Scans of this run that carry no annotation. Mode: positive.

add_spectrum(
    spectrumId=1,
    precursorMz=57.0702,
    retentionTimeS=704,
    moz=[53.003],
    intensity=[9999]
)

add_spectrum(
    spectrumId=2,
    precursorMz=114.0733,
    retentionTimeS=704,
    moz=[91.057,72.937,90.948,73.047,71.029,72.081,108.958,80.034,86.071,55.055],
    intensity=[9999,7724,4829,2140,1904,1544,1172,846,369,301]
)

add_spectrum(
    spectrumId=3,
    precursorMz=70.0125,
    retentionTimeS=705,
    moz=[56.965,67.510,53.039,68.307,56.788,56.573,53.557,54.621],
    intensity=[9999,3113,398,315,309,307,282,269]
)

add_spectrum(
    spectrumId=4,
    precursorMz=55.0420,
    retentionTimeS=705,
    moz=[55.042,53.039,53.003,51.023],
    intensity=[9999,8484,4040,446]
)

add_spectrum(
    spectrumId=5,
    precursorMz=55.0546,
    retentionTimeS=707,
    moz=[55.055,53.039,53.003,51.023],
    intensity=[9999,3772,1777,144]
)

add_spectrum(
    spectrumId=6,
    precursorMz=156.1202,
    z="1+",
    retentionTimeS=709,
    moz=[105.073,133.105,72.937,77.042,90.948,114.967,113.964,132.975,92.885,131.974],
    intensity=[9999,3703,908,747,610,565,533,502,447,429]
)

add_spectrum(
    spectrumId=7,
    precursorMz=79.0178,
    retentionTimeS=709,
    moz=[53.003,55.018,56.965,52.031,67.510,76.515,71.013,52.019,53.998,50.015],
    intensity=[9999,3487,2769,1960,800,625,506,393,388,375]
)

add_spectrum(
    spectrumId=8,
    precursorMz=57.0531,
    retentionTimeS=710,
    moz=[57.053,53.003],
    intensity=[9999,152]
)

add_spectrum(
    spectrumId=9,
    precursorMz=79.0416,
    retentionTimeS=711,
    moz=[79.042,53.003,55.018,56.965,52.031,76.515,71.013,67.510,51.023,53.039],
    intensity=[9999,4702,1488,1145,925,409,202,186,183,171]
)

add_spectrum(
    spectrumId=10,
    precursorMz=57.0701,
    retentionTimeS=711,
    moz=[53.003],
    intensity=[9999]
)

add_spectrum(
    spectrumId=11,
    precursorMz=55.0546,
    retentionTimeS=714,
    moz=[55.055,53.039,53.003,51.023],
    intensity=[9999,3596,1406,185]
)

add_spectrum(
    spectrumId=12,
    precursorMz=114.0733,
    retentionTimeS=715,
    moz=[91.057,72.937,90.948,73.047,71.029,72.081,108.958,80.034,73.065,86.071],
    intensity=[9999,7299,4912,2502,1813,1406,1302,671,405,348]
)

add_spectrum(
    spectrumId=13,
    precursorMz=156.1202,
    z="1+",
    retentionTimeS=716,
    moz=[105.073,133.104,72.937,77.042,113.964,132.977,131.975,114.965,70.973,72.045],
    intensity=[9999,4277,909,878,789,556,453,407,405,352]
)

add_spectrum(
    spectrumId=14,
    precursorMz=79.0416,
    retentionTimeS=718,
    moz=[79.042,53.003,55.018,56.965,52.031,67.510,76.515,71.013,53.998,54.010],
    intensity=[9999,5043,1471,1368,1045,382,301,249,228,199]
)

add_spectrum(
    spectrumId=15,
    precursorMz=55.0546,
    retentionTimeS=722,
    moz=[55.055,53.039,53.003],
    intensity=[9999,3501,1448]
)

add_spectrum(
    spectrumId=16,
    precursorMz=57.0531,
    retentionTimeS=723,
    moz=[57.053,53.003],
    intensity=[9999,150]
)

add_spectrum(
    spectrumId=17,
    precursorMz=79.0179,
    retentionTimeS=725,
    moz=[53.003,55.018,56.965,52.031,67.510,76.515,71.013,53.039,54.010,51.023],
    intensity=[9999,3189,2540,1798,702,565,412,359,346,333]
)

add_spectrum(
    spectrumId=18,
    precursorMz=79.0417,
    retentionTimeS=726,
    moz=[79.042,53.003,55.018,56.965,52.031,67.510,71.013,76.515,51.023,50.016],
    intensity=[9999,5224,1551,1327,882,359,255,240,223,170]
)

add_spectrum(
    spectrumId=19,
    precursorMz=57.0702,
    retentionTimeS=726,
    moz=[53.003],
    intensity=[9999]
)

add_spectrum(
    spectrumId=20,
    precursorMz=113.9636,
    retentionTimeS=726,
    moz=[91.057,72.937,90.948,73.047,72.081,71.029,108.958,113.964,80.034,91.001],
    intensity=[9999,6762,4231,2759,1454,1422,1157,880,578,382]
)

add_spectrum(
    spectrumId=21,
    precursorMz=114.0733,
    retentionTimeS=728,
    moz=[91.057,72.937,90.948,71.029,73.047,72.081,108.958,80.034,91.001,86.071],
    intensity=[9999,6464,4406,2492,2339,1294,1268,1080,406,279]
)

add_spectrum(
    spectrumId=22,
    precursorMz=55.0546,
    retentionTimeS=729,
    moz=[55.055,53.039,53.003,51.023],
    intensity=[9999,4162,1783,167]
)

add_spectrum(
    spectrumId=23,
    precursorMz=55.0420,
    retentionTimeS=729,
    moz=[55.042,53.039,53.003,51.023],
    intensity=[9999,9135,4257,252]
)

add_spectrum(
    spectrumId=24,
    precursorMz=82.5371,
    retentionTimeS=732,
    moz=[71.029,80.034,55.055,56.965,58.998,77.009,80.058,53.003,74.096,61.029],
    intensity=[9999,5117,3381,1093,964,843,708,517,391,388]
)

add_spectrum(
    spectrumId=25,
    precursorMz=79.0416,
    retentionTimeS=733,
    moz=[79.042,53.003,55.018,56.965,52.031,76.515,67.510,71.013,54.010,51.023],
    intensity=[9999,5248,1708,1205,834,355,308,256,222,200]
)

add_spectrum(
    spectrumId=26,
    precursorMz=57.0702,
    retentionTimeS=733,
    moz=[53.003],
    intensity=[9999]
)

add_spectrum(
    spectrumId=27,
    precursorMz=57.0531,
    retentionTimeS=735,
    moz=[57.053,53.003],
    intensity=[9999,132]
)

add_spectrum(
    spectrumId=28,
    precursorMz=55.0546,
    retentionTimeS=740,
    moz=[55.055,53.039,53.003,51.023],
    intensity=[9999,4069,1697,164]
)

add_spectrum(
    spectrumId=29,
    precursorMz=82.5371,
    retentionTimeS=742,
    moz=[71.029,80.034,55.055,58.998,77.008,56.965,53.003,60.022,80.058,58.961],
    intensity=[9999,4592,3191,1289,1155,861,687,460,325,276]
)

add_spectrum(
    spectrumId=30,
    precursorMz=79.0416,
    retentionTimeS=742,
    moz=[79.042,53.003,55.018,56.965,52.031,76.515,71.013,67.510,54.010,53.998],
    intensity=[9999,5117,1479,1127,905,328,254,214,187,154]
)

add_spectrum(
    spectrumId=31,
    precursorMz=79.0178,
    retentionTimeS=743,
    moz=[53.003,55.018,56.965,52.031,67.510,76.515,54.010,71.013,50.016,64.018],
    intensity=[9999,2935,2185,1802,608,474,448,369,312,286]
)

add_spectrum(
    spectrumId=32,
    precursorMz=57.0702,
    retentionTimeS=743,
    moz=[53.003],
    intensity=[9999]
)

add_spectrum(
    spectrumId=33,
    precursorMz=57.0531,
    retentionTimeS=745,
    moz=[57.053,53.003],
    intensity=[9999,132]
)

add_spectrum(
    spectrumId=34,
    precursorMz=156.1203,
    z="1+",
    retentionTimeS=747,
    moz=[105.073,133.104,114.128,77.042,113.964,114.966,123.083,131.974,132.975,93.036],
    intensity=[9999,4323,3889,968,709,603,463,433,411,393]
)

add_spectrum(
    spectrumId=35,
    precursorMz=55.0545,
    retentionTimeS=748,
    moz=[55.055,53.039,53.003,51.023,51.275],
    intensity=[9999,3957,1540,154,153]
)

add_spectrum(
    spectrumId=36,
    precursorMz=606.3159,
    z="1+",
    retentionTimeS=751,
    moz=[184.073,104.107,606.316,563.178,570.339,552.329,86.096,588.308,534.320,60.081],
    intensity=[9999,6791,3603,1105,912,522,439,309,260,211]
)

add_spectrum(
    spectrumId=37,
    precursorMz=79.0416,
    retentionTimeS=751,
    moz=[79.042,53.003,55.018,56.965,52.031,67.510,71.013,76.515,51.023,53.998],
    intensity=[9999,5185,1532,1027,887,359,236,213,196,179]
)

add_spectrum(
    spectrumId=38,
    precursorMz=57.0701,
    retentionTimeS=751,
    moz=[53.003],
    intensity=[9999]
)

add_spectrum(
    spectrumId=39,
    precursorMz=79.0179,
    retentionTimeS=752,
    moz=[53.003,55.018,56.965,52.031,76.515,67.510,71.013,53.998,54.010,50.015],
    intensity=[9999,2826,1908,1746,640,541,503,374,362,350]
)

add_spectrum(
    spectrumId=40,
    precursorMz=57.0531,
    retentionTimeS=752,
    moz=[57.053,53.003],
    intensity=[9999,139]
)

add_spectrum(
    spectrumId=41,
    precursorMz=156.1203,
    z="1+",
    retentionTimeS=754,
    moz=[105.073,133.104,77.042,131.974,114.965,113.964,72.937,93.037,132.977,73.938],
    intensity=[9999,3628,1161,470,458,413,353,281,272,267]
)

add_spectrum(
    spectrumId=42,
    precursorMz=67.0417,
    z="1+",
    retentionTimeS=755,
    moz=[65.039,53.003,53.998,58.755],
    intensity=[9999,9844,9807,5937]
)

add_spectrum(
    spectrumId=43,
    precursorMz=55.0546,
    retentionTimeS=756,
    moz=[55.055,53.039,53.003,51.023],
    intensity=[9999,3601,1869,186]
)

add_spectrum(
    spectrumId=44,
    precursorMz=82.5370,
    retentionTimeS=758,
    moz=[71.029,80.034,55.055,77.008,58.998,53.003,60.022,56.965,74.096,69.027],
    intensity=[9999,4296,3418,1410,1108,854,796,783,467,362]
)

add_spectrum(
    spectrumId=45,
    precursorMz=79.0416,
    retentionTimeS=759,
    moz=[79.042,53.003,55.018,56.965,52.031,71.013,53.998,76.515,67.510,54.010],
    intensity=[9999,4772,1506,911,864,258,233,219,192,184]
)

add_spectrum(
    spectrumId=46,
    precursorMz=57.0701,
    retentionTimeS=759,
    moz=[53.003],
    intensity=[9999]
)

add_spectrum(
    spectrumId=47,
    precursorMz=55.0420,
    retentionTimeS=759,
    moz=[55.042,53.039,53.003,51.023],
    intensity=[9999,6777,3151,166]
)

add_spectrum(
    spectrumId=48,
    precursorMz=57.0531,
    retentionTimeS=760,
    moz=[57.053,53.003],
    intensity=[9999,136]
)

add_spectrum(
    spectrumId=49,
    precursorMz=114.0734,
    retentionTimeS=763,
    moz=[91.057,72.937,90.948,73.047,71.029,72.081,80.034,108.958,68.050,86.071],
    intensity=[9999,5654,3606,2405,2256,1553,989,985,299,245]
)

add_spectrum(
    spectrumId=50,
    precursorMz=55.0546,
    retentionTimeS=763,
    moz=[55.055,53.039,53.003,51.023],
    intensity=[9999,3796,1706,125]
)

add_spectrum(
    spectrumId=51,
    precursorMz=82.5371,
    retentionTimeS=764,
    moz=[71.029,80.034,55.055,58.998,77.008,80.058,56.965,53.003,60.022,73.065],
    intensity=[9999,4436,2759,1191,1062,837,819,810,654,386]
)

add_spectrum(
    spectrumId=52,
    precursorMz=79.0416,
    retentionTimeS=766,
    moz=[79.042,53.003,55.018,52.031,56.965,76.515,71.013,50.015,53.998,52.019],
    intensity=[9999,5146,1462,853,731,233,230,202,187,162]
)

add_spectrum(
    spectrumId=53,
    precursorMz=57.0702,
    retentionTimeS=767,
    moz=[53.003],
    intensity=[9999]
)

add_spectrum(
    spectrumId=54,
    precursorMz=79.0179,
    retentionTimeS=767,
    moz=[53.003,55.018,52.031,56.965,71.013,54.010,50.015,53.998,67.510,51.023],
    intensity=[9999,3253,2090,1564,651,483,427,424,390,384]
)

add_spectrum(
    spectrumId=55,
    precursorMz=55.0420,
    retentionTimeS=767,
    moz=[55.042,53.039,53.003,51.023],
    intensity=[9999,7141,3797,439]
)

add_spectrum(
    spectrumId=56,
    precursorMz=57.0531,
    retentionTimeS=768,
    moz=[57.053,53.003],
    intensity=[9999,114]
)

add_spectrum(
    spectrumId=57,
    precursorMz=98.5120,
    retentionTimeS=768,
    moz=[56.965,87.004,81.070,70.065,71.060,71.049,72.937,81.033,53.039,69.033],
    intensity=[9999,615,482,468,346,329,312,279,252,241]
)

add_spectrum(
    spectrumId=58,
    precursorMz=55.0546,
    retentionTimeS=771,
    moz=[55.055,53.039,53.003,51.023],
    intensity=[9999,3540,2023,139]
)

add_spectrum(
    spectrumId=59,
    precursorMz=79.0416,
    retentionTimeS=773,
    moz=[79.042,53.003,55.018,52.031,56.965,71.013,76.515,51.023,54.010,52.019],
    intensity=[9999,5234,1658,927,515,227,180,155,155,148]
)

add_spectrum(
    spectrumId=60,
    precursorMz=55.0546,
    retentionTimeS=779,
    moz=[55.055,53.039,53.003,51.023],
    intensity=[9999,3798,1654,126]
)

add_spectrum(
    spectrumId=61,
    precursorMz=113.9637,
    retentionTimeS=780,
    moz=[91.057,72.937,90.948,73.047,71.029,72.081,108.958,80.034,113.963,86.071],
    intensity=[9999,6376,4135,2514,1649,1296,1154,868,760,369]
)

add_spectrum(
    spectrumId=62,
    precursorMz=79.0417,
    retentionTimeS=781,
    moz=[79.042,53.003,55.018,52.031,71.013,56.965,53.998,51.023,50.015,54.010],
    intensity=[9999,5200,1640,908,268,252,249,210,191,176]
)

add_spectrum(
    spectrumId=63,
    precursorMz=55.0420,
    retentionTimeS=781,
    moz=[55.042,53.039,53.003,51.023],
    intensity=[9999,7103,3374,255]
)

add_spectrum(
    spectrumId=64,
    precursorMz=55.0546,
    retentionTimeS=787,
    moz=[55.055,53.039,53.003,51.023],
    intensity=[9999,3752,1882,228]
)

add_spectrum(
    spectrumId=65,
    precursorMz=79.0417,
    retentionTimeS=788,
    moz=[79.042,53.003,55.018,52.031,71.013,54.010,51.023,53.998,50.015,56.965],
    intensity=[9999,4597,1481,756,258,205,203,202,129,115]
)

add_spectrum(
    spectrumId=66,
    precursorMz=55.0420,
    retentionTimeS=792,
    moz=[55.042,53.039,53.003,51.023],
    intensity=[9999,6090,3171,280]
)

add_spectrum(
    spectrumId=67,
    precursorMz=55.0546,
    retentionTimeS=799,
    moz=[55.055,53.039,53.003,51.023],
    intensity=[9999,3923,1598,242]
)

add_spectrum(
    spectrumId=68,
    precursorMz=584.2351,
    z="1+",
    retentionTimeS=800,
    moz=[443.214,184.073,277.216,104.107,313.193,121.101,113.096,259.206,62.060,147.117],
    intensity=[9999,1810,1535,807,408,403,363,346,316,312]
)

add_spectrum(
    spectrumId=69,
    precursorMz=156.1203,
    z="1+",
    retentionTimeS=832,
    moz=[105.073,133.104,77.042,93.037,123.084,87.062,121.068],
    intensity=[9999,3454,1026,520,383,263,259]
)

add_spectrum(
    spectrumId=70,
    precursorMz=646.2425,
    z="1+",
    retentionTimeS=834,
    moz=[184.073,104.107,646.244,86.096,628.233,185.077],
    intensity=[9999,3615,1616,494,342,291]
)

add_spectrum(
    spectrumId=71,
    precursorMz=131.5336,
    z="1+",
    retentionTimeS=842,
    moz=[97.010,88.004,115.964,106.015,86.096,109.028,87.004,116.972,78.999,118.033],
    intensity=[9999,8319,2047,1223,608,575,547,498,416,402]
)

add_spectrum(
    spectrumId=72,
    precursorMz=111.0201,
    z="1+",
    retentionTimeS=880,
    moz=[97.010,88.004,106.015,70.065,87.004,109.028],
    intensity=[9999,8554,1257,878,654,521]
)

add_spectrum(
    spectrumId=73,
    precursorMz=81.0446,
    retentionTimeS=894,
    moz=[54.034,81.045,79.054,67.050,58.076],
    intensity=[9999,4411,893,450,449]
)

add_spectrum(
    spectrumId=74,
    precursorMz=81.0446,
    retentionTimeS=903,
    moz=[54.034,81.045],
    intensity=[9999,4506]
)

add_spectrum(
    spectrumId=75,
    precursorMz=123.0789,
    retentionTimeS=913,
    moz=[82.053,82.065,82.040],
    intensity=[9999,4535,2431]
)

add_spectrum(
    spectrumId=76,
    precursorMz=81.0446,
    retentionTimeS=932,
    moz=[54.034,81.045,79.054],
    intensity=[9999,4934,839]
)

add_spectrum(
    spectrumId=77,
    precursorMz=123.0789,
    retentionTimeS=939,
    moz=[82.052,69.088,66.010],
    intensity=[9999,6022,5426]
)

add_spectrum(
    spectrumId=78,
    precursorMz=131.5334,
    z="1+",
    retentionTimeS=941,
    moz=[97.010,88.004,115.964,106.015,116.972,86.096,111.020,109.028,78.999,62.929],
    intensity=[9999,7758,1521,1291,759,573,534,500,404,299]
)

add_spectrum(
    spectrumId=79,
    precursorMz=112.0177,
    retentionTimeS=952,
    moz=[98.007,89.002,107.012,110.025],
    intensity=[9999,7870,1485,754]
)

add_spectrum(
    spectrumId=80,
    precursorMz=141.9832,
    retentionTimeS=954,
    moz=[118.967,59.930,100.957,141.983,77.941],
    intensity=[9999,1688,368,316,228]
)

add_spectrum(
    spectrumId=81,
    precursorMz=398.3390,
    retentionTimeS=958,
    moz=[352.357,184.073,264.268,86.096,57.070,265.270,284.294,71.086,185.077,69.070],
    intensity=[9999,6054,3264,505,388,245,240,237,211,203]
)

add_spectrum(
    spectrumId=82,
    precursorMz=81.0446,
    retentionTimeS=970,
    moz=[54.034,81.045,68.036],
    intensity=[9999,3996,307]
)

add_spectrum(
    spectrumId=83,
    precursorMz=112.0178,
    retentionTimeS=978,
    moz=[98.007,89.002,107.012,105.966,79.075],
    intensity=[9999,5537,1064,484,421]
)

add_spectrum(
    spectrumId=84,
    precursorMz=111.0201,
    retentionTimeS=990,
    moz=[97.010,88.004,106.015,109.028,57.077],
    intensity=[9999,9120,1110,412,211]
)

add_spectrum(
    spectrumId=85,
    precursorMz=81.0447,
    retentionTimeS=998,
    moz=[54.034,77.971,75.022,53.039],
    intensity=[9999,3817,3776,3480]
)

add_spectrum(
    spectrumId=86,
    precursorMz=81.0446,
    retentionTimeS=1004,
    moz=[81.045,54.034,62.590,59.433,63.512],
    intensity=[9999,8741,2715,2620,2545]
)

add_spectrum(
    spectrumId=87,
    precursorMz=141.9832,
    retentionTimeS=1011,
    moz=[118.967,59.930,141.983,58.087],
    intensity=[9999,1533,425,204]
)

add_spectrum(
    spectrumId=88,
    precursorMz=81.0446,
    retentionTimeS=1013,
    moz=[54.034,81.045,79.054,70.903],
    intensity=[9999,5214,434,365]
)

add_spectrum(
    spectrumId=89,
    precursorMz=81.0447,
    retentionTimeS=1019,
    moz=[54.034,81.045,79.054],
    intensity=[9999,7277,1971]
)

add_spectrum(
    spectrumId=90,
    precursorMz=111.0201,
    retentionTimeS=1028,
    moz=[97.010,88.004,106.015,109.028,57.935,69.070],
    intensity=[9999,7885,1510,587,254,209]
)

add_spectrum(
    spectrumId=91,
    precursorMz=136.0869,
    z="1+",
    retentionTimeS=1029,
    moz=[136.087,79.028],
    intensity=[9999,2815]
)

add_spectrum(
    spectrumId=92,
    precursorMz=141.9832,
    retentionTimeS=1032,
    moz=[118.967,59.931,100.957,141.983],
    intensity=[9999,1677,451,380]
)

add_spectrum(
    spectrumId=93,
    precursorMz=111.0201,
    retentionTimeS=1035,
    moz=[97.010,88.004,106.015,70.065,57.935,109.028,92.082],
    intensity=[9999,8783,1380,736,370,366,220]
)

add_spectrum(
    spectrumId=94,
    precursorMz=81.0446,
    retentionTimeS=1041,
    moz=[54.034,81.045,64.888,53.998],
    intensity=[9999,4660,354,330]
)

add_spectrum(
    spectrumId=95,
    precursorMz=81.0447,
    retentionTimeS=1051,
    moz=[54.034,81.045],
    intensity=[9999,4223]
)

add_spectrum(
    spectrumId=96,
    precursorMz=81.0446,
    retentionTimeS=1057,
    moz=[54.034,81.045,79.054],
    intensity=[9999,6477,1771]
)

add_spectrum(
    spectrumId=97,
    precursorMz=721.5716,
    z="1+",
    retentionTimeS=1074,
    moz=[721.573,184.073,337.235,185.077,595.234,517.715,99.865,504.143,74.941],
    intensity=[9999,6420,1123,843,220,170,168,155,136]
)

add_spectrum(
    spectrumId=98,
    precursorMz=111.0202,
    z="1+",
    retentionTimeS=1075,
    moz=[97.010,88.004,106.015,57.958],
    intensity=[9999,7734,1116,223]
)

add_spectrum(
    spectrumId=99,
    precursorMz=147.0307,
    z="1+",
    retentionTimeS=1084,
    moz=[124.015,123.964,142.025,128.951,64.927,147.031,122.019,97.008,105.954,55.935],
    intensity=[9999,5053,1634,721,684,540,388,285,274,211]
)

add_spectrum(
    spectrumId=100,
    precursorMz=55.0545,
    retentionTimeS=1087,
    moz=[55.055,53.039,53.003,51.023],
    intensity=[9999,3440,1579,214]
)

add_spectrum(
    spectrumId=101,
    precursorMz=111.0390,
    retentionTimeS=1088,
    moz=[97.010,88.004,87.004,106.015,96.009,57.935,109.028,78.999,72.937],
    intensity=[9999,6689,1689,1487,620,243,235,218,213]
)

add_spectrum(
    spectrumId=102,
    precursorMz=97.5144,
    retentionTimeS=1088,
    moz=[72.937,56.965,56.943,90.948,55.935,86.006],
    intensity=[9999,8608,6855,4614,2381,680]
)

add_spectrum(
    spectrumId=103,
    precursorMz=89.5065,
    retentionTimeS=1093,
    moz=[87.004,72.937,55.935,72.081,71.929,77.999],
    intensity=[9999,4104,1004,885,579,452]
)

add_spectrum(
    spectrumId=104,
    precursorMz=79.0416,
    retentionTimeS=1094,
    moz=[79.042,53.003,55.018,56.965,52.031,76.515,71.013,67.510,53.998,54.010],
    intensity=[9999,4926,1587,1537,940,402,285,276,191,188]
)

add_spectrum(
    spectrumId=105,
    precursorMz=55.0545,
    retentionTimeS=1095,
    moz=[55.055,53.039,53.003],
    intensity=[9999,3615,1847]
)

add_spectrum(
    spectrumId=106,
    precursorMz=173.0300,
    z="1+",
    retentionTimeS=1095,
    moz=[150.014,149.940,131.930,122.019,90.903,132.003,149.979,148.977,167.951,113.964],
    intensity=[9999,9906,3398,3127,2197,1376,1056,835,671,626]
)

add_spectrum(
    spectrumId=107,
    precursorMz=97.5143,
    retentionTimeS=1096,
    moz=[56.965,72.937,56.943,90.948,55.935,86.006],
    intensity=[9999,9433,6606,4397,2463,568]
)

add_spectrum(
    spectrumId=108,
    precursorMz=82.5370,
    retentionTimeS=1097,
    moz=[71.029,80.034,55.055,58.998,56.965,77.008,60.022,69.027,62.024,73.065],
    intensity=[9999,4304,2568,1516,1045,817,575,513,446,387]
)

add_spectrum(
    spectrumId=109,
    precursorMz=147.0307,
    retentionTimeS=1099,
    moz=[124.015,123.964,128.951,142.025,55.935,147.031,64.927,88.968,122.019,97.008],
    intensity=[9999,2663,2607,1665,518,510,470,450,424,340]
)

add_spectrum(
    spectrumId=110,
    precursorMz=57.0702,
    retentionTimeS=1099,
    moz=[53.003],
    intensity=[9999]
)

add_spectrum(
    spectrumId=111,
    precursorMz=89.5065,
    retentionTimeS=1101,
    moz=[87.004,72.937,72.081,55.935,71.929,77.999],
    intensity=[9999,4104,1267,872,775,344]
)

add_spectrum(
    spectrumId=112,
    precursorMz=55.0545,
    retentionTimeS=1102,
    moz=[55.055,53.039,53.003,51.023],
    intensity=[9999,3452,1686,118]
)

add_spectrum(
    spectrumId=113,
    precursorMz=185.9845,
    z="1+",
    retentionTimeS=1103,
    moz=[126.055,114.055,85.028,113.964,117.959,144.066,158.035],
    intensity=[9999,6364,5896,5703,5684,4254,3151]
)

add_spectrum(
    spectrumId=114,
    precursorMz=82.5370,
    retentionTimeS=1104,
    moz=[71.029,80.034,55.055,77.008,58.998,56.965,60.022,62.024,53.003,59.999],
    intensity=[9999,4343,1991,867,830,745,660,429,368,338]
)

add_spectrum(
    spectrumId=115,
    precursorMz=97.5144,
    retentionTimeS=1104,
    moz=[56.965,72.937,56.943,90.948,55.935,86.006],
    intensity=[9999,6987,4882,3396,1926,526]
)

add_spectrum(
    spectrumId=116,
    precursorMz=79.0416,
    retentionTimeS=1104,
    moz=[79.042,53.003,56.965,55.018,52.031,76.515,67.510,53.998,71.013,54.010],
    intensity=[9999,4716,2627,1629,950,709,504,219,189,171]
)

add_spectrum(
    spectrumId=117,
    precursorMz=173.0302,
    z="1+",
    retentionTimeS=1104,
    moz=[149.940,150.014,131.930,122.019,90.903,149.979,132.004,148.977,167.951,99.003],
    intensity=[9999,9530,3640,3110,2051,1301,1230,1114,829,679]
)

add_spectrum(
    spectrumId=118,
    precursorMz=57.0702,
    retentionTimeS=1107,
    moz=[53.003],
    intensity=[9999]
)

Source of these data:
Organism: Homo sapiens
This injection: material: serum (reference material SRM 971); method: LC-MS/MS positive, data-dependent MS2 setting IE0
Title: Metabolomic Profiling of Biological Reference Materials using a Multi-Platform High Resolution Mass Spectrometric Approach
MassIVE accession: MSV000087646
